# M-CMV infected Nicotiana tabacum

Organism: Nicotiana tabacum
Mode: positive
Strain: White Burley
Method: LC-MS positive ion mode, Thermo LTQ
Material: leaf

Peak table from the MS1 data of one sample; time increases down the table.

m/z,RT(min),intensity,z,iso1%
850.7,6.15,3.7e4,-,-
742.7,6.15,3.5e4,-,-
628.1,6.15,3.0e4,-,-
950.7,6.15,2.1e4,-,-
949.7,6.15,2.0e4,-,-
856.0,6.15,1.9e4,-,-
818.6,6.15,1.1e4,-,-
889.8,6.16,5.3e4,-,-
905.9,6.16,5.3e4,-,-
943.9,6.16,3.4e4,1,57
980.1,6.16,3.3e4,-,-
855.5,6.16,2.5e4,-,-
919.6,6.16,2.4e4,1,86
909.9,6.16,2.3e4,-,-
794.8,6.16,2.0e4,-,-
600.5,6.16,1.4e4,-,-
686.0,6.16,1.4e4,-,-
920.5,6.16,1.4e4,-,-
660.5,6.16,1.3e4,-,-
837.5,6.16,1.3e4,-,-
160.3,6.16,1.3e4,-,-
992.0,6.16,1.2e4,-,-
895.7,6.16,1.2e4,-,-
584.0,6.16,1.1e4,-,-
192.2,6.16,1.1e4,-,-
568.6,6.16,4.3e4,1,48
546.4,6.16,3.5e4,-,-
551.7,6.16,3.5e4,-,-
795.8,6.16,2.7e4,-,-
547.4,6.16,2.1e4,-,-
586.3,6.16,1.9e4,1,43
978.2,6.16,1.3e4,-,-
859.6,6.16,1.2e4,-,-
982.3,6.17,5.1e4,1,72
907.4,6.17,3.8e4,-,-
906.4,6.17,3.2e4,-,-
792.0,6.17,3.0e4,-,-
634.8,6.17,1.9e4,-,-
854.8,6.17,1.8e4,-,-
921.8,6.17,1.7e4,1,55
977.8,6.17,1.4e4,1,62
969.9,6.17,1.4e4,-,-
805.2,6.17,1.3e4,-,-
194.9,6.17,1.3e4,-,-
895.3,6.17,1.2e4,-,-
833.8,6.17,1.1e4,-,-
628.4,6.18,3.4e4,1,64
886.7,6.18,2.5e4,-,-
864.6,6.18,2.4e4,1,86
835.9,6.18,2.0e4,-,-
955.0,6.18,1.7e4,-,-
870.8,6.18,1.5e4,-,-
577.9,6.18,1.4e4,1,60
641.7,6.18,1.4e4,-,-
705.9,6.18,1.3e4,-,-
901.8,6.18,1.1e4,-,-
816.8,6.18,1.1e4,-,-
946.5,6.18,1.1e4,-,-
987.0,6.18,1.1e4,-,-
324.3,6.18,1.1e4,-,-
882.6,6.19,4.5e4,-,-
881.6,6.19,4.0e4,-,-
879.8,6.19,3.9e4,1,72
904.7,6.19,3.6e4,-,-
981.2,6.19,3.5e4,-,-
836.7,6.19,2.0e4,1,73
997.9,6.19,1.8e4,1,94
834.3,6.19,1.8e4,-,-
858.5,6.19,1.7e4,-,-
964.6,6.19,1.5e4,-,-
756.0,6.19,1.5e4,-,-
603.6,6.19,1.4e4,-,-
686.5,6.19,1.3e4,-,-
844.0,6.19,1.3e4,1,62
732.5,6.19,1.3e4,-,-
650.6,6.19,1.3e4,-,-
993.1,6.19,1.2e4,-,-
757.7,6.19,1.1e4,-,-
901.0,6.19,1.1e4,-,-
783.9,6.19,1.1e4,-,-
760.5,6.19,1.1e4,-,-
891.5,6.19,5.6e4,1,46
880.2,6.19,4.0e4,-,-
390.3,6.19,2.3e4,-,-
825.7,6.19,2.0e4,-,-
822.4,6.19,1.6e4,-,-
693.7,6.19,1.5e4,-,-
820.8,6.19,1.4e4,-,-
910.6,6.19,1.2e4,-,-
971.9,6.19,1.2e4,-,-
761.8,6.19,1.1e4,-,-
882.0,6.20,4.6e4,-,-
914.5,6.20,3.6e4,-,-
888.7,6.20,3.4e4,-,-
940.5,6.20,2.2e4,1,81
792.9,6.20,2.0e4,-,-
628.7,6.20,1.7e4,-,-
896.0,6.20,1.5e4,-,-
712.6,6.20,1.5e4,-,-
873.7,6.20,1.4e4,-,-
894.7,6.20,1.4e4,-,-
976.8,6.20,1.3e4,-,-
635.7,6.20,1.3e4,-,-
636.5,6.20,1.2e4,-,-
975.8,6.20,1.2e4,-,-
952.6,6.20,1.2e4,-,-
687.7,6.20,1.2e4,-,-
651.6,6.20,1.1e4,1,50
915.5,6.21,3.8e4,-,-
806.8,6.21,3.3e4,-,-
877.8,6.21,2.7e4,-,-
911.8,6.21,2.7e4,1,81
862.7,6.21,2.1e4,1,86
866.5,6.21,1.8e4,-,-
600.9,6.21,1.6e4,-,-
670.5,6.21,1.4e4,-,-
824.7,6.21,1.3e4,-,-
685.5,6.21,1.1e4,-,-
624.3,6.22,3.2e4,1,38
762.6,6.22,2.5e4,1,78
599.7,6.22,2.4e4,-,-
913.7,6.22,2.3e4,-,-
849.8,6.22,1.7e4,-,-
852.7,6.22,1.6e4,-,-
868.5,6.22,1.5e4,-,-
957.9,6.22,1.5e4,-,-
947.8,6.22,1.2e4,-,-
800.5,6.22,4.8e4,-,-
925.0,6.22,1.6e4,-,-
408.6,6.22,1.4e4,-,-
192.9,6.22,1.3e4,-,-
618.5,6.22,1.1e4,-,-
669.7,6.22,1.1e4,-,-
832.8,6.22,1.1e4,-,-
591.6,6.23,4.3e4,-,-
409.3,6.23,3.6e4,-,-
585.7,6.23,2.7e4,-,-
429.6,6.23,2.1e4,-,-
835.6,6.23,1.8e4,-,-
998.4,6.23,1.7e4,-,-
725.8,6.23,1.5e4,1,43
788.7,6.23,1.4e4,-,-
823.8,6.23,1.3e4,-,-
758.6,6.23,1.1e4,-,-
729.8,6.23,1.1e4,-,-
747.8,6.24,5.6e4,1,44
654.4,6.24,2.4e4,1,54
740.6,6.24,1.9e4,-,-
728.5,6.24,1.4e4,-,-
963.8,6.24,1.4e4,-,-
637.4,6.24,1.4e4,-,-
804.4,6.24,1.2e4,-,-
871.7,6.24,1.2e4,-,-
788.0,6.24,1.1e4,-,-
845.5,6.24,3.2e4,-,-
741.8,6.24,3.1e4,-,-
846.5,6.24,2.9e4,1,40
784.6,6.24,2.7e4,-,-
842.5,6.24,2.4e4,1,56
914.6,6.24,2.3e4,-,-
844.7,6.24,2.1e4,-,-
836.7,6.24,2.0e4,-,-
856.1,6.24,1.8e4,-,-
893.5,6.24,1.7e4,-,-
848.7,6.24,1.5e4,-,-
872.7,6.24,1.5e4,-,-
883.9,6.24,1.4e4,1,77
678.2,6.24,1.4e4,-,-
831.8,6.24,1.2e4,-,-
462.0,6.24,1.2e4,-,-
942.7,6.24,1.2e4,-,-
903.9,6.25,3.1e4,-,-
589.0,6.25,2.0e4,-,-
394.6,6.25,1.8e4,-,-
682.5,6.25,1.7e4,-,-
681.7,6.25,1.5e4,-,-
923.8,6.25,1.4e4,1,57
762.3,6.25,1.3e4,-,-
642.5,6.25,1.2e4,-,-
750.8,6.25,1.2e4,-,-
958.5,6.25,1.1e4,-,-
876.7,6.26,3.3e4,-,-
887.7,6.26,3.1e4,-,-
878.8,6.26,2.6e4,-,-
902.7,6.26,2.5e4,-,-
789.8,6.26,1.8e4,-,-
636.5,6.26,1.4e4,-,-
571.8,6.26,1.3e4,-,-
239.5,6.26,1.2e4,-,-
970.7,6.26,1.1e4,-,-
702.5,6.27,5.3e4,1,63
938.0,6.27,3.5e4,1,73
883.0,6.27,2.5e4,-,-
659.7,6.27,2.3e4,1,44
640.5,6.27,2.0e4,-,-
948.6,6.27,1.5e4,-,-
802.6,6.27,1.5e4,1,56
964.0,6.27,1.3e4,-,-
632.5,6.27,1.3e4,-,-
838.7,6.27,1.1e4,-,-
638.5,6.27,4.5e4,1,37
841.5,6.27,3.4e4,-,-
972.5,6.27,2.3e4,1,43
864.0,6.27,2.1e4,-,-
939.9,6.27,2.1e4,-,-
795.4,6.27,1.9e4,-,-
810.7,6.27,1.7e4,-,-
812.9,6.27,1.7e4,-,-
834.6,6.27,1.6e4,-,-
907.9,6.27,1.6e4,1,88
901.7,6.27,1.5e4,-,-
738.6,6.27,1.3e4,-,-
445.4,6.27,1.3e4,-,-
935.6,6.27,1.2e4,1,79
698.5,6.28,2.4e4,-,-
141.1,6.28,2.3e4,-,-
839.8,6.28,2.3e4,-,-
953.9,6.28,2.3e4,-,-
863.4,6.28,1.6e4,-,-
627.9,6.28,1.2e4,-,-
790.8,6.28,1.2e4,-,-
884.4,6.28,1.1e4,-,-
385.5,6.29,2.1e4,-,-
906.8,6.29,1.3e4,-,-
312.6,6.29,1.3e4,-,-
853.8,6.30,2.1e4,-,-
577.6,6.30,1.2e4,1,34
880.2,6.30,5.3e4,1,73
882.3,6.30,4.6e4,-,-
864.9,6.30,2.2e4,1,67
886.9,6.30,1.8e4,-,-
909.5,6.30,1.5e4,-,-
920.9,6.30,1.4e4,-,-
200.9,6.31,4.1e4,-,-
139.1,6.31,3.0e4,-,-
601.3,6.31,2.5e4,1,24
359.3,6.31,1.3e4,-,-
348.2,6.31,1.2e4,-,-
207.1,6.31,1.1e4,-,-
187.0,6.32,3.9e4,-,-
203.1,6.33,4.0e4,-,-
93.0,6.34,4.3e4,-,-
97.8,6.34,3.9e4,-,-
105.1,6.34,2.4e4,-,-
375.5,6.34,1.4e4,-,-
232.1,6.34,1.1e4,-,-
204.1,6.35,5.0e4,-,-
200.1,6.36,2.8e4,-,-
286.3,6.36,1.1e4,-,-
295.1,6.37,2.8e4,-,-
331.2,6.37,1.3e4,-,-
165.0,6.38,2.5e4,-,-
297.1,6.38,1.1e4,-,-
105.9,6.39,4.6e4,-,-
296.0,6.39,1.7e4,-,-
80.2,6.39,1.3e4,-,-
237.1,6.39,1.2e4,-,-
202.0,6.42,2.5e4,-,-
209.2,6.42,1.6e4,-,-
194.0,6.42,2.2e4,-,-
94.1,6.42,1.3e4,-,-
184.1,6.43,3.2e4,-,-
189.1,6.44,1.1e4,-,-
186.1,6.46,5.0e4,-,-
179.2,6.46,2.1e4,-,-
188.1,6.46,2.1e4,-,-
84.0,6.48,5.9e4,-,-
213.0,6.48,2.2e4,-,-
305.1,6.50,2.2e4,-,-
218.1,6.50,1.3e4,-,-
116.0,6.51,4.4e4,-,-
195.2,6.52,5.4e4,-,-
210.0,6.53,2.8e4,-,-
193.2,6.53,1.6e4,-,-
310.1,6.54,1.1e4,-,-
309.1,6.58,1.1e4,-,-
303.5,6.62,1.5e4,-,-
95.3,6.65,1.2e4,-,-
195.2,6.76,3.0e4,-,-
303.5,7.01,1.6e4,-,-
